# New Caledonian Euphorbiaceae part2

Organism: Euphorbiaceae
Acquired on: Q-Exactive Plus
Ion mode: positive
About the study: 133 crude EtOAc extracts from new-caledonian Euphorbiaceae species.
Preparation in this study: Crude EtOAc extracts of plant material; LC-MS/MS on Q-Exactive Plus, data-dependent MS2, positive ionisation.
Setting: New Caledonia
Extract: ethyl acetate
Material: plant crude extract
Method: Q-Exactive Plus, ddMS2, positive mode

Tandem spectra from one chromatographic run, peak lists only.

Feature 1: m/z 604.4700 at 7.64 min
LARGE: [585.4568,586.4606]
MEDIUM: [263.1664,333.2453,347.2243,361.2409,399.2931,400.2963,567.4466,568.4474]

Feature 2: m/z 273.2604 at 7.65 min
LARGE: [81.0712,95.0868,107.0869,109.1025,149.1339,163.1496]
MEDIUM: [121.1025,123.1182,135.1181,273.2599]

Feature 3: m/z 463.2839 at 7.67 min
LARGE: [355.2249,463.2810]
MEDIUM: [356.2279]
SMALL: [95.0858,131.0470]

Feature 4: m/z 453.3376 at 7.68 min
LARGE: [435.3270,453.3376]
MEDIUM: [95.0862,109.1018,133.1015,201.1279,229.1231,297.1856,417.3174,436.3302]

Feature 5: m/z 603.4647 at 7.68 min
LARGE: [399.2904,585.4529]
MEDIUM: [331.2272,333.2432,347.2226,359.2224,361.2382,417.3010,567.4418,586.4564]

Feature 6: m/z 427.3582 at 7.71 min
LARGE: [95.0861,107.0860,109.1017,121.1016,133.1015,135.1171,147.1171,149.1328,189.1640,203.1799]

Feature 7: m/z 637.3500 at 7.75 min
LARGE: [304.0970,509.2940]
MEDIUM: [245.0475,262.0867,271.0743,276.0659,305.1035,491.2456,493.2618,507.2775]

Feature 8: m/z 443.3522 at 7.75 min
LARGE: [69.0706,81.0704,83.0862,95.0861,107.0860,109.1016,121.1016,149.1325,163.1483,191.1799]

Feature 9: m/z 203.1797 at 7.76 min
LARGE: [133.1020,147.1176,203.1806]
MEDIUM: [95.0865,105.0708,107.0865,109.1021,119.0864,121.1020,161.1334]

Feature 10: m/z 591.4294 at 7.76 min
LARGE: [411.3643]
MEDIUM: [81.0709,412.3679]
SMALL: [71.0866,95.0864,107.0500,107.0864,109.1022,135.1177,157.1021]

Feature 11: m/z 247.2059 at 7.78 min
LARGE: [229.1953,247.2059]
MEDIUM: [95.0861,107.0860,109.1016,121.1015,135.1171,159.1171,173.1327,201.1639]

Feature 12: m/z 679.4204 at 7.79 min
LARGE: [207.1001,513.3210]
MEDIUM: [495.3101,514.3236]
SMALL: [81.0706,189.0895,208.1036,211.0956,496.3115]

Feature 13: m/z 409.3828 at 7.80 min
LARGE: [69.0704,95.0858,109.1013,121.1012,149.1324,163.1480,191.1792]
MEDIUM: [81.0703,123.1169,135.1168]

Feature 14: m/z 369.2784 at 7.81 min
LARGE: [81.0706,125.0601,161.1328,163.1485,323.2740]
MEDIUM: [95.0861,105.0704,109.1017,205.1229,207.1384]

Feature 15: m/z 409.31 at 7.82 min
LARGE: [69.0706]
MEDIUM: [57.0707,81.0706,83.0862,95.0861,109.1017,121.1016,149.1328,163.1484,191.1798]

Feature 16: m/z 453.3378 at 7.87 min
LARGE: [95.0861,109.1017,121.1016,215.1432,435.3261,453.3375]
MEDIUM: [81.0705,107.0860,175.1120,205.1595]

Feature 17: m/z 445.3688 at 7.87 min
LARGE: [57.0708,69.0707,71.0863,81.0706,83.0861,95.0862]
MEDIUM: [85.1019,93.0705,109.1018,133.1016]

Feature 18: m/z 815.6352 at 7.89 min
LARGE: [815.6377]
MEDIUM: [446.3363,590.4636]
SMALL: [63.9755,221.1182,364.2942,463.3604,473.3456,591.4699,796.6168]

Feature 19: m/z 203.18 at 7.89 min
LARGE: [133.1016,147.1172,203.1801]
MEDIUM: [95.0862,105.0705,107.0861,109.1018,119.0861,121.1017,161.1329]

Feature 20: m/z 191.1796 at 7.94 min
LARGE: [95.0860,121.1014,135.1169,191.1794]
MEDIUM: [69.0705,93.0703,107.0859,109.1015,149.1325]
SMALL: [83.0861]

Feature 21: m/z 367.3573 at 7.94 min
LARGE: [57.0706,69.0705,71.0861,83.0861,95.0860]
MEDIUM: [81.0705,85.1017,97.1016,107.0859,135.1170]

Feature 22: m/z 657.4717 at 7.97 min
LARGE: [375.2143,377.2298]
MEDIUM: [89.0602,359.2192,378.2333,657.4697]
SMALL: [203.1045,245.1513,360.2223,376.2180]

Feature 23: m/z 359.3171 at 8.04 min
LARGE: [57.0709,71.0865,95.0864]
MEDIUM: [67.0552,69.0709,81.0708,83.0865,85.1021,97.1021,109.1020]

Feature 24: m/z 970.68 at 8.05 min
LARGE: [969.6764,970.6797]

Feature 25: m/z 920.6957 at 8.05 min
LARGE: [89.0608]
MEDIUM: [71.0867,73.0660,85.1023,87.0452,133.0870]
SMALL: [69.0710,83.0866,97.1023,117.0921]

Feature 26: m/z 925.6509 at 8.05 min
LARGE: [925.6500]

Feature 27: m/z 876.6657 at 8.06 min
LARGE: [89.0607]
MEDIUM: [71.0866,73.0659,85.1022,87.0451,133.0868]
SMALL: [69.0709,83.0865,97.1022,117.0920]

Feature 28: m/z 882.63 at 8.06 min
LARGE: [881.6219,882.6249]

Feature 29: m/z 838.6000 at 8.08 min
LARGE: [837.5938,838.5972]

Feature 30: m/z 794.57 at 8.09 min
LARGE: [793.5653,794.5684]

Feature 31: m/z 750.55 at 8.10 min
LARGE: [749.5408,750.5444]

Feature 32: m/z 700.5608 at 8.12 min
LARGE: [89.0606]
MEDIUM: [57.0709,71.0865,85.1021,133.0867]
SMALL: [69.0708,73.0658,83.0865,87.0450,97.1021]

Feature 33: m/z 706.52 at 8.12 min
LARGE: [705.5138,706.5170]

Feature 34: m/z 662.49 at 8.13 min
LARGE: [661.4874,662.4909]

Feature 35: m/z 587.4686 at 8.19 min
LARGE: [569.4574]
MEDIUM: [305.2478,319.2637,333.2429,347.2584,399.3264,570.4609]
SMALL: [64.0931,417.3371,551.4462]

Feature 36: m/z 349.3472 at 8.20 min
LARGE: [69.0706,81.0706,83.0862,95.0861,97.1018,109.1017]
MEDIUM: [55.0551,57.0707,67.0550,121.1016]

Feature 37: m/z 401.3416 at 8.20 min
LARGE: [163.1481]
MEDIUM: [69.0705,81.0704,95.0860,107.0858,109.1014,121.1013,123.1170,135.1169,149.1324]

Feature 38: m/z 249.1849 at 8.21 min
LARGE: [69.0705,107.0858,119.0858,121.1014,133.1012,135.1169,147.1169,189.1637]
MEDIUM: [83.0860,193.1222]

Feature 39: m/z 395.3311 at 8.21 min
LARGE: [69.0705]
MEDIUM: [57.0706,81.0704,83.0860]
SMALL: [70.0738,95.0859,199.1481,211.1481,213.1639,251.1794]

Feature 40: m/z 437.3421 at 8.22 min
LARGE: [437.3409]
MEDIUM: [95.0861,419.3308]
SMALL: [109.1016,121.1013,133.1015,173.1326,191.1434,191.1796,213.1277]

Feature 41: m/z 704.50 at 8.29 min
LARGE: [704.4997]
SMALL: [419.2252,420.2296]

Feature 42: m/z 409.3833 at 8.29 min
LARGE: [81.0706,95.0862,107.0861,109.1018,121.1016,123.1174,149.1329,163.1486,191.1800]
MEDIUM: [324.2814]

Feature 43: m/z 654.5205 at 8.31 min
LARGE: [311.2968]
MEDIUM: [89.0609,312.3002]
SMALL: [133.0870]

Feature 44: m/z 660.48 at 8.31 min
LARGE: [660.4781]
SMALL: [375.2013,376.2043]

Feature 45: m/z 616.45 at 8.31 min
LARGE: [616.4515]
SMALL: [63.8970,331.1746]

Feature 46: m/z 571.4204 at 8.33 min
LARGE: [571.4199]
SMALL: [64.0089,287.1475,288.1508]

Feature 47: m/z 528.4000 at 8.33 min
LARGE: [528.3956]
SMALL: [64.0047,64.0083,86.0606,243.1205]

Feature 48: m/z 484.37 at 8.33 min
LARGE: [484.3695]
SMALL: [63.9372,63.9409,199.0936]

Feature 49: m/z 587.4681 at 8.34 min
LARGE: [569.4570]
MEDIUM: [333.2427,570.4601]
SMALL: [249.1485,315.2324,317.2121,319.2273,347.2221,361.2375,551.4484]

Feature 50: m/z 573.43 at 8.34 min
LARGE: [573.4296]
SMALL: [64.0962,126.1024,287.1479,288.1501]

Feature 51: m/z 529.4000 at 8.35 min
LARGE: [529.4042]
SMALL: [243.1214,244.1245]

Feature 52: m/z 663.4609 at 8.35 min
LARGE: [663.4611]
MEDIUM: [317.2090,377.2303]
SMALL: [95.0862,219.1363,359.2201,375.2145,378.2335]

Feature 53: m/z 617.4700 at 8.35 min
LARGE: [617.4608]
SMALL: [65.8895,65.8934,81.0705,95.0864,337.2340,582.4952]

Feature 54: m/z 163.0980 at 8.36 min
LARGE: [54.0346,81.0453,122.0716,163.0979]
MEDIUM: [95.0608,113.9639,136.0870]
SMALL: [107.0858,121.0641,121.0763]

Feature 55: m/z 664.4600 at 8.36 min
LARGE: [377.2299,664.4633]
MEDIUM: [317.2086,359.2195,375.2144,378.2334]
SMALL: [219.1349,318.2132,360.2233,376.2169]

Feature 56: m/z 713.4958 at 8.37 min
LARGE: [713.4955]
MEDIUM: [317.2085,359.2191]
SMALL: [81.0700,95.0856,318.2126,360.2231,377.2654,433.2552]

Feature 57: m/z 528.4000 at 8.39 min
LARGE: [528.3954]
SMALL: [64.0932,89.0602,95.0859,243.1204]

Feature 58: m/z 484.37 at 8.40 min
LARGE: [484.3694]
SMALL: [57.0706,83.0861,89.0602,95.0860]

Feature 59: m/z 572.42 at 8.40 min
LARGE: [572.4218]
SMALL: [64.0940,81.0703,89.0603,95.0859,109.1015,287.1460]

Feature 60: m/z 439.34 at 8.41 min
LARGE: [439.3410]
MEDIUM: [95.0861,109.1016]
SMALL: [69.0706,81.0707,107.0858,119.0860,121.1015,135.1174,203.1801]

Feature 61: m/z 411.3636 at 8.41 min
LARGE: [95.0861,109.1017,149.1328,163.1484,177.1641]
MEDIUM: [69.0706,81.0706,107.0860,121.1016,135.1172]

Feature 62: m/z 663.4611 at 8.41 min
LARGE: [663.4623]
MEDIUM: [375.2152,377.2309]
SMALL: [81.0707,95.0861,109.1020,317.2099,359.2198,376.2183,378.2342]

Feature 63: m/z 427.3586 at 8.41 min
LARGE: [69.0707,71.0863,81.0706,95.0862,107.0861,109.1018,145.1016,147.1172,159.1172,381.3523]

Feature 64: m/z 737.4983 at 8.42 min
LARGE: [133.0271,276.1353,737.4977]
MEDIUM: [165.0922,623.5088,719.4904]
SMALL: [277.1403,325.0708,413.1971,720.4935]

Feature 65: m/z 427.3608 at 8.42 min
LARGE: [69.0710,81.0710,95.0867,109.1023,145.1023,147.1179,159.1180,381.3545]
MEDIUM: [83.0867,107.0867]

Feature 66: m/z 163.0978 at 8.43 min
LARGE: [54.0345,81.0452,122.0714,163.0977]
MEDIUM: [95.0607,136.0868]
SMALL: [107.0857,113.9639,121.0640,123.0802]

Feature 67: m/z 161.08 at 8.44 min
LARGE: [120.0569,121.0649,161.0838]
MEDIUM: [68.0507,79.0303,93.0460,119.0868,134.0726]
SMALL: [105.0712,133.1024]

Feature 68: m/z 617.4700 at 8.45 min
LARGE: [177.0561,617.4640]
MEDIUM: [145.0296]
SMALL: [67.0552,69.0709,81.0710,95.0867,109.1023,121.1021,178.0592]

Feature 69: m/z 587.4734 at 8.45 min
LARGE: [569.4611]
MEDIUM: [319.2289,333.2452,570.4644]
SMALL: [64.0476,69.0712,334.2494,347.2242,361.2403,551.4512]

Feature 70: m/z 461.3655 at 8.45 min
LARGE: [57.0711,69.0711,71.0867,81.0711,83.0868,95.0867,137.0608,173.0976,187.1133,311.2968]

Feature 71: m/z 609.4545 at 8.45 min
LARGE: [311.2964,609.4531]
SMALL: [57.0709,63.9584,81.0709,89.0607,93.0708,95.0866,133.0868,531.2427]

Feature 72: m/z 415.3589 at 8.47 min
LARGE: [81.0706,95.0863,97.1020,109.1018,175.1122,397.3468]
MEDIUM: [57.0707,83.0863,135.1174,415.3581]

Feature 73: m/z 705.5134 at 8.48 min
LARGE: [705.5113]
SMALL: [69.0704,81.0703,85.0768,89.0601,95.0862,109.1013,112.0874]

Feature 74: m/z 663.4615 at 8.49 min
LARGE: [663.4612]
MEDIUM: [377.2301]
SMALL: [66.0790,95.0861,109.1014,317.2080,359.2188,375.2145,376.2172,378.2335]

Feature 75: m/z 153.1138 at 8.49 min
LARGE: [112.0874,153.1135]
MEDIUM: [70.0658,85.0766,95.0609,110.0718,111.0802,111.0920,136.0871]
SMALL: [109.0765]

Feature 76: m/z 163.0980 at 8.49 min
LARGE: [54.0346,81.0453,122.0716,163.0980]
MEDIUM: [95.0609,136.0871]
SMALL: [113.9641,121.0643,121.0764,123.0791]

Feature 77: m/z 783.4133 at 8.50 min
LARGE: [533.2551,593.2764]
MEDIUM: [534.2584,594.2802]
SMALL: [459.2181,460.2242,461.2331,492.2502,519.2391,592.2683]

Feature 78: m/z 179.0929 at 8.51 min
LARGE: [137.0823]
MEDIUM: [56.0139,95.0609,97.0401,136.0870,179.0931]
SMALL: [110.0716,120.0557,138.1024,162.1025]

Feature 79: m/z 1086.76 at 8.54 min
LARGE: [1085.7559,1086.7584]

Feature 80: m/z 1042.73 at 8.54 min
LARGE: [1041.7299,1042.7324]

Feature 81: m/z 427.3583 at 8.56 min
LARGE: [83.0862]
MEDIUM: [55.0551,57.0707,69.0706,81.0705,95.0861,97.1017,109.1017]
SMALL: [71.0863,427.3579]

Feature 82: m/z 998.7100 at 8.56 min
LARGE: [997.7028,998.7063]

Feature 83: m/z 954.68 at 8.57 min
LARGE: [953.6791,954.6823]

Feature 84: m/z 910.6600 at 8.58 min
LARGE: [909.6530,910.6560]

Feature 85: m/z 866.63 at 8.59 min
LARGE: [865.6227,866.6262]

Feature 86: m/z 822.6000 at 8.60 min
LARGE: [821.5971,822.6005]

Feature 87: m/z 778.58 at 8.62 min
LARGE: [777.5710,778.5744]

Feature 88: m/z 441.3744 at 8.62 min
LARGE: [163.1485]
MEDIUM: [81.0706,95.0861,107.0861,109.1017,121.1017,123.1172,135.1171,149.1328,191.1799]

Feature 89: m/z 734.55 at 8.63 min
LARGE: [733.5431,734.5463]

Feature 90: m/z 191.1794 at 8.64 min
LARGE: [95.0863,109.1019,121.1019,135.1174,191.1802]
MEDIUM: [69.0708,93.0706,107.0863,149.0826,149.1331]

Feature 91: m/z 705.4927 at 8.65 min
LARGE: [57.0708,85.0768,89.0604,107.0863,133.0859,150.0787,165.0913,417.2268,605.4852]

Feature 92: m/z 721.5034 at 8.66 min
LARGE: [133.0264,276.1338]
MEDIUM: [721.5034]
SMALL: [120.0187,134.0302,217.1203,277.1371,468.3574,703.4920,704.5001]

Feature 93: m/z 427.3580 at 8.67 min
LARGE: [69.0707,81.0706,95.0861,135.1171,137.0600,427.3575]
MEDIUM: [57.0707,71.0863,83.0862,109.1016]

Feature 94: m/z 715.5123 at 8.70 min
LARGE: [715.5122]
MEDIUM: [317.2088,359.2195]
SMALL: [89.0602,203.1055,318.2127,331.1886,360.2221,433.2566,615.4241]

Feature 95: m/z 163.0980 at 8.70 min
LARGE: [54.0346,81.0453,122.0716,163.0979]
MEDIUM: [95.0608,136.0870]
SMALL: [121.0642,121.0764,123.0805,140.0820]

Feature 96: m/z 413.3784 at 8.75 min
LARGE: [81.0705,95.0861,109.1017,137.1328,163.1484]
MEDIUM: [121.1016,123.1172,135.1171,149.1327,175.1485]

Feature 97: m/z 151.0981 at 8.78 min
LARGE: [110.0717,111.0796,151.0979]
MEDIUM: [68.0502,69.0454,109.0766,124.0872,134.0714]
SMALL: [83.0610,110.0836]

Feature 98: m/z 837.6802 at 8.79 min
LARGE: [837.6805]
SMALL: [85.0767,553.4073,554.4129]

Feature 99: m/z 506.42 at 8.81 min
LARGE: [57.0706,71.0861,89.0601,125.0598,311.2942]
MEDIUM: [71.0497,83.0863,95.0860,127.0390,137.0599]

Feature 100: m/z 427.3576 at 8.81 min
LARGE: [83.0861]
MEDIUM: [55.0550,57.0706,69.0705,97.1016]
SMALL: [71.0861,81.0705,95.0860,109.1015,121.1013]

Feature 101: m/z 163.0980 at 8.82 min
LARGE: [54.0346,81.0453,122.0715,163.0978]
MEDIUM: [136.0870]
SMALL: [95.0608,113.9639,121.0637,123.0804,140.0820]

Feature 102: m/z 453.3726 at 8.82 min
LARGE: [203.1794]
MEDIUM: [89.0601,95.0859,109.1015,119.0858,121.1014,133.1009,189.1637,191.1792,201.1640]

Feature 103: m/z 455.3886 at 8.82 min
LARGE: [95.0860,109.1016,121.1014,135.1170,149.1326,163.1480,191.1795,219.1743]
MEDIUM: [69.0704,177.1638]

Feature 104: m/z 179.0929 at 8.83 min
LARGE: [137.0822]
MEDIUM: [56.0138,95.0608,97.0400,110.0716,136.0870,179.0930]
SMALL: [68.0501,138.1023,162.1023]

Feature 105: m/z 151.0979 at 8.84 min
LARGE: [110.0716,111.0794,151.0977]
MEDIUM: [68.0501,69.0454,109.0764,124.0871,134.0713]
SMALL: [83.0609,84.0561]

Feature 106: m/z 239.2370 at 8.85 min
LARGE: [57.0706,71.0861,81.0704,95.0859]
MEDIUM: [55.0549,67.0549,69.0705,83.0860,85.1017,109.1014]

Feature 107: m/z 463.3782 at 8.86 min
LARGE: [177.0910]
MEDIUM: [57.0706,69.0705,71.0861,83.0860,89.0602,97.1016,137.0597,139.0754,445.3682]

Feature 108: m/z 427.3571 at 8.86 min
LARGE: [57.0706,69.0705,71.0861,81.0704,83.0860,85.1016,95.0859,97.1016,109.1014,121.0649]

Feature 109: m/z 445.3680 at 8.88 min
LARGE: [57.0706,69.0705,83.0861,139.0754]
MEDIUM: [71.0862,81.0704,95.0860,97.1016,107.0860,177.0910]

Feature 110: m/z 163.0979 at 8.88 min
LARGE: [54.0346,81.0452,122.0714,163.0978]
MEDIUM: [95.0608,113.9639,136.0870]
SMALL: [121.0641,121.0763,123.0788]

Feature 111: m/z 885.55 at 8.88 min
LARGE: [547.2341]
MEDIUM: [516.2953,548.2374,607.2550]
SMALL: [69.0706,95.0858,475.2122,519.2414,579.2612,608.2583]

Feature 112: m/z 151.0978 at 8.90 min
LARGE: [110.0717,111.0795,151.0977]
MEDIUM: [68.0501,69.0454,83.0609,109.0765,124.0871,134.0713]
SMALL: [84.0561]

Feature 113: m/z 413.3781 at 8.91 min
LARGE: [81.0704,95.0859,109.1015,137.1324,163.1481]
MEDIUM: [107.0860,121.1014,123.1169,149.1325,177.1639]

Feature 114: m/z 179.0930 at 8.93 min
LARGE: [137.0823]
MEDIUM: [56.0139,95.0608,97.0401,136.0871,138.1025,179.0930]
SMALL: [68.0501,110.0716,162.1025]

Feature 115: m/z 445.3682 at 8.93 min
LARGE: [57.0706,69.0705,81.0704,83.0861,95.0859,139.0753]
MEDIUM: [71.0862,97.1015,109.1012,165.0910]

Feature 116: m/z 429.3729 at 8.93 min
LARGE: [165.0910]
MEDIUM: [57.0706,69.0705,71.0861,81.0703,83.0861,85.1016,95.0860,109.1014,175.1118]

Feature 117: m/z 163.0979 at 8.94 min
LARGE: [54.0346,81.0453,122.0715,136.0870,163.0978]
MEDIUM: [95.0608,113.9639]
SMALL: [121.0638,121.0763,140.0820]

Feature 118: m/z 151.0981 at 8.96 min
LARGE: [110.0717,111.0795,151.0978]
MEDIUM: [68.0501,69.0454,83.0610,109.0765,124.0872,134.0715]
SMALL: [110.0834]
